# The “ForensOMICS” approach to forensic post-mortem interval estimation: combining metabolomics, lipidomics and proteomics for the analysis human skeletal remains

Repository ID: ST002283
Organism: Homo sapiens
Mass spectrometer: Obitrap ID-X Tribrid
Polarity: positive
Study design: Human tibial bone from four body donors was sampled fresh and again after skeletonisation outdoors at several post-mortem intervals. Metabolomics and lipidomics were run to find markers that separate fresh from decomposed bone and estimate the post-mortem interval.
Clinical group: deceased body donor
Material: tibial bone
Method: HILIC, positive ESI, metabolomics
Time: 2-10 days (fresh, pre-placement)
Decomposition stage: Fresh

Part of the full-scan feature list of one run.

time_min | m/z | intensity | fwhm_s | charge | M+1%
1.73 | 547.518 | 1.2e5 | 5 | - | -
1.73 | 846.649 | 1.1e5 | 3 | - | -
1.73 | 743.569 | 1.1e5 | 6 | - | -
1.73 | 354.285 | 7.6e4 | 5 | - | -
1.74 | 733.542 | 3.2e5 | 2 | - | -
1.74 | 962.696 | 3.1e5 | 5 | 1 | 50
1.74 | 155.046 | 2.7e5 | 5 | - | -
1.74 | 378.358 | 2.6e5 | 7 | - | -
1.74 | 507.271 | 2.3e5 | 5 | - | -
1.74 | 412.389 | 2.3e5 | 5 | - | -
1.74 | 329.004 | 2.2e5 | 6 | - | -
1.74 | 727.534 | 2.0e5 | 5 | - | -
1.74 | 802.623 | 1.7e5 | 3 | - | -
1.74 | 351.180 | 1.5e5 | 5 | - | -
1.74 | 777.570 | 1.5e5 | 3 | - | -
1.74 | 323.211 | 1.4e5 | 5 | - | -
1.74 | 467.278 | 1.4e5 | 4 | - | -
1.74 | 355.282 | 1.3e5 | 4 | - | -
1.74 | 289.273 | 1.3e5 | 4 | - | -
1.74 | 189.112 | 1.3e5 | 2 | - | -
1.74 | 305.247 | 1.2e5 | 6 | - | -
1.74 | 322.258 | 1.1e5 | 3 | - | -
1.74 | 598.452 | 1.1e5 | 5 | - | -
1.74 | 491.430 | 1.1e5 | 6 | - | -
1.74 | 691.464 | 1.1e5 | 5 | - | -
1.74 | 359.149 | 9.8e4 | 2 | - | -
1.74 | 198.185 | 8.5e4 | 4 | - | -
1.76 | 370.295 | 2.2e5 | 6 | - | -
1.76 | 487.360 | 2.0e5 | 6 | - | -
1.76 | 408.332 | 1.8e5 | 6 | - | -
1.76 | 360.238 | 1.8e5 | 5 | - | -
1.76 | 235.169 | 7.3e4 | 5 | - | -
1.77 | 376.318 | 1.3e5 | 5 | - | -
1.77 | 554.425 | 8.1e4 | 6 | - | -
1.78 | 556.404 | 3.4e5 | 6 | 2 | 75
1.78 | 321.242 | 1.7e5 | 6 | - | -
1.78 | 407.336 | 1.7e5 | 5 | - | -
1.78 | 731.596 | 1.4e5 | 4 | - | -
1.78 | 366.321 | 1.0e5 | 4 | - | -
1.78 | 858.099 | 9.0e4 | 10 | - | -
1.78 | 114.091 | 6.5e4 | 7 | - | -
1.78 | 331.001 | 6.3e4 | 3 | - | -
1.79 | 584.435 | 3.4e5 | 6 | - | -
1.79 | 496.384 | 3.1e5 | 6 | - | -
1.79 | 452.358 | 2.8e5 | 5 | - | -
1.79 | 444.332 | 2.7e5 | 4 | - | -
1.79 | 303.231 | 2.4e5 | 4 | - | -
1.79 | 356.279 | 2.1e5 | 4 | - | -
1.79 | 324.274 | 2.0e5 | 4 | - | -
1.79 | 400.306 | 1.9e5 | 3 | - | -
1.79 | 322.294 | 1.8e5 | 5 | - | -
1.79 | 835.583 | 1.6e5 | 6 | 2 | 79
1.79 | 335.278 | 1.4e5 | 3 | - | -
1.79 | 414.321 | 1.3e5 | 6 | - | -
1.79 | 546.399 | 1.3e5 | 5 | - | -
1.79 | 283.190 | 1.2e5 | 3 | - | -
1.79 | 352.269 | 1.0e5 | 3 | - | -
1.79 | 349.294 | 8.2e4 | 3 | - | -
1.79 | 309.226 | 7.7e4 | 8 | - | -
1.79 | 352.306 | 7.5e4 | 3 | - | -
1.79 | 227.127 | 6.7e4 | 6 | - | -
1.79 | 534.051 | 6.0e4 | 4 | - | -
1.80 | 173.153 | 2.6e5 | 4 | - | -
1.80 | 488.358 | 2.4e5 | 5 | - | -
1.80 | 366.285 | 2.1e5 | 6 | - | -
1.80 | 813.571 | 1.7e5 | 10 | 1 | 49
1.80 | 502.373 | 1.3e5 | 4 | - | -
1.80 | 279.195 | 9.2e4 | 6 | - | -
1.80 | 454.373 | 8.6e4 | 3 | - | -
1.81 | 628.462 | 2.5e5 | 6 | - | -
1.81 | 712.506 | 1.3e5 | 6 | - | -
1.81 | 289.215 | 9.6e4 | 5 | - | -
1.81 | 361.235 | 8.6e4 | 3 | - | -
1.82 | 746.524 | 3.1e5 | 5 | - | -
1.82 | 576.409 | 2.7e5 | 4 | - | -
1.82 | 672.488 | 2.7e5 | 4 | 1 | 53
1.82 | 532.384 | 2.5e5 | 4 | - | -
1.82 | 291.216 | 2.4e5 | 6 | - | -
1.82 | 799.556 | 1.8e5 | 4 | - | -
1.82 | 100.521 | 1.6e5 | 7 | - | -
1.82 | 528.437 | 1.5e5 | 4 | - | -
1.82 | 760.540 | 1.5e5 | 6 | - | -
1.82 | 177.113 | 1.4e5 | 3 | - | -
1.82 | 749.537 | 1.3e5 | 3 | - | -
1.82 | 531.386 | 1.2e5 | 4 | - | -
1.82 | 297.242 | 1.2e5 | 6 | - | -
1.82 | 105.524 | 8.5e4 | 6 | - | -
1.82 | 100.634 | 8.4e4 | 6 | - | -
1.82 | 359.219 | 1.7e5 | 7 | - | -
1.82 | 256.226 | 1.2e5 | 4 | - | -
1.82 | 158.153 | 1.0e5 | 6 | - | -
1.83 | 716.550 | 3.2e5 | 7 | - | -
1.83 | 217.162 | 2.8e5 | 4 | - | -
1.83 | 319.226 | 2.8e5 | 5 | - | -
1.83 | 454.419 | 2.5e5 | 5 | - | -
1.83 | 768.537 | 2.3e5 | 6 | 2 | 111
1.83 | 760.577 | 2.1e5 | 6 | 1 | 65
1.83 | 101.059 | 1.7e5 | 4 | - | -
1.83 | 327.231 | 1.4e5 | 5 | - | -
1.83 | 717.519 | 1.3e5 | 7 | - | -
1.83 | 372.347 | 1.3e5 | 6 | - | -
1.84 | 317.210 | 3.2e5 | 14 | - | -
1.84 | 293.210 | 2.8e5 | 14 | - | -
1.84 | 747.026 | 2.6e5 | 4 | - | -
1.84 | 710.495 | 2.4e5 | 4 | 2 | 112
1.84 | 193.158 | 2.2e5 | 7 | - | -
1.84 | 732.509 | 2.1e5 | 6 | - | -
1.84 | 967.720 | 2.1e5 | 9 | - | -
1.84 | 790.548 | 2.0e5 | 5 | 2 | 75
1.84 | 333.204 | 1.9e5 | 7 | - | -
1.84 | 673.527 | 1.8e5 | 6 | - | -
1.84 | 229.198 | 1.8e5 | 7 | - | -
1.84 | 358.240 | 1.7e5 | 7 | - | -
1.84 | 100.523 | 1.7e5 | 7 | - | -
1.84 | 616.487 | 1.5e5 | 5 | - | -
1.84 | 354.263 | 1.5e5 | 4 | - | -
1.84 | 105.415 | 1.3e5 | 7 | - | -
1.85 | 131.162 | 6.0e4 | 5 | - | -
1.86 | 879.668 | 2.6e5 | 7 | - | -
1.86 | 747.564 | 2.0e5 | 3 | - | -
1.86 | 620.436 | 1.7e5 | 6 | - | -
1.86 | 105.413 | 1.3e5 | 7 | - | -
1.86 | 275.200 | 1.2e5 | 8 | - | -
1.86 | 337.236 | 1.2e5 | 6 | - | -
1.86 | 100.632 | 8.6e4 | 5 | - | -
1.86 | 341.211 | 8.4e4 | 3 | - | -
1.87 | 175.148 | 1.5e5 | 3 | - | -
1.87 | 235.190 | 1.4e5 | 5 | - | -
1.87 | 848.514 | 1.1e5 | 6 | - | -
1.88 | 804.602 | 1.8e5 | 6 | - | -
1.88 | 211.169 | 1.2e5 | 5 | - | -
1.88 | 559.419 | 1.1e5 | 2 | - | -
1.89 | 110.304 | 1.0e5 | 7 | - | -
1.89 | 110.307 | 9.8e4 | 8 | - | -
1.90 | 330.209 | 2.8e5 | 3 | - | -
1.90 | 848.628 | 2.1e5 | 8 | 1 | 56
1.90 | 115.196 | 1.1e5 | 5 | - | -
1.90 | 102.300 | 9.7e4 | 6 | - | -
1.90 | 120.088 | 9.2e4 | 9 | - | -
1.90 | 107.190 | 8.3e4 | 7 | - | -
1.90 | 115.199 | 8.2e4 | 5 | - | -
1.90 | 131.850 | 6.6e4 | 3 | - | -
1.91 | 460.847 | 3.4e5 | 8 | 2 | 58
1.92 | 749.538 | 2.2e5 | 6 | - | -
1.92 | 587.422 | 1.9e5 | 5 | 2 | 80
1.92 | 291.195 | 1.8e5 | 9 | - | -
1.92 | 120.090 | 1.2e5 | 5 | - | -
1.94 | 495.426 | 1.7e5 | 5 | - | -
1.94 | 137.355 | 1.3e5 | 3 | - | -
1.94 | 137.353 | 1.2e5 | 3 | - | -
1.94 | 112.082 | 1.1e5 | 3 | - | -
1.95 | 936.681 | 2.7e5 | 4 | - | -
1.95 | 820.598 | 2.4e5 | 4 | - | -
1.95 | 776.571 | 2.3e5 | 6 | - | -
1.96 | 585.108 | 2.0e5 | 4 | 3 | 149
1.97 | 309.226 | 3.3e5 | 7 | - | -
1.97 | 311.221 | 2.4e5 | 5 | - | -
1.98 | 607.762 | 3.4e5 | 7 | - | -
1.98 | 159.365 | 1.4e5 | 3 | - | -
1.98 | 239.148 | 3.4e5 | 2 | - | -
1.98 | 598.085 | 3.3e5 | 4 | - | -
1.98 | 159.369 | 1.8e5 | 2 | - | -
1.99 | 164.872 | 2.0e5 | 4 | - | -
2.00 | 717.521 | 3.3e5 | 3 | - | -
2.00 | 279.231 | 2.5e5 | 3 | - | -
2.00 | 164.998 | 1.3e5 | 3 | - | -
2.01 | 597.749 | 3.0e5 | 3 | - | -
2.01 | 924.139 | 3.0e5 | 5 | - | -
2.01 | 309.205 | 2.6e5 | 9 | - | -
2.01 | 170.372 | 1.9e5 | 3 | - | -
2.01 | 170.376 | 1.9e5 | 3 | - | -
2.02 | 170.501 | 1.5e5 | 3 | - | -
2.03 | 227.163 | 2.0e5 | 4 | - | -
2.03 | 175.875 | 1.6e5 | 3 | - | -
2.03 | 170.498 | 1.3e5 | 3 | - | -
2.04 | 684.471 | 2.6e5 | 3 | - | -
2.05 | 717.006 | 3.2e5 | 5 | - | -
2.05 | 181.378 | 2.1e5 | 2 | - | -
2.05 | 335.221 | 1.6e5 | 6 | - | -
2.05 | 865.593 | 1.6e5 | 7 | - | -
2.06 | 181.383 | 1.7e5 | 2 | - | -
2.06 | 680.481 | 1.7e5 | 3 | - | -
2.07 | 187.012 | 1.2e5 | 3 | - | -
2.09 | 761.030 | 3.2e5 | 3 | - | -
2.09 | 806.075 | 2.2e5 | 3 | - | -
2.10 | 266.172 | 1.5e5 | 5 | - | -
2.12 | 453.368 | 1.4e5 | 4 | - | -
2.12 | 237.169 | 1.4e5 | 5 | - | -
2.13 | 193.143 | 3.2e5 | 5 | - | -
2.13 | 654.464 | 2.8e5 | 4 | - | -
2.14 | 215.125 | 1.3e5 | 6 | - | -
2.14 | 600.932 | 3.4e5 | 2 | - | -
2.14 | 556.404 | 2.3e5 | 5 | - | -
2.14 | 824.079 | 1.6e5 | 3 | - | -
2.15 | 337.236 | 3.1e5 | 3 | - | -
2.15 | 515.029 | 2.1e5 | 3 | 3 | 73
2.16 | 586.742 | 3.2e5 | 3 | - | -
2.16 | 212.164 | 3.2e5 | 3 | - | -
2.16 | 301.215 | 2.7e5 | 5 | - | -
2.16 | 111.091 | 2.6e5 | 3 | - | -
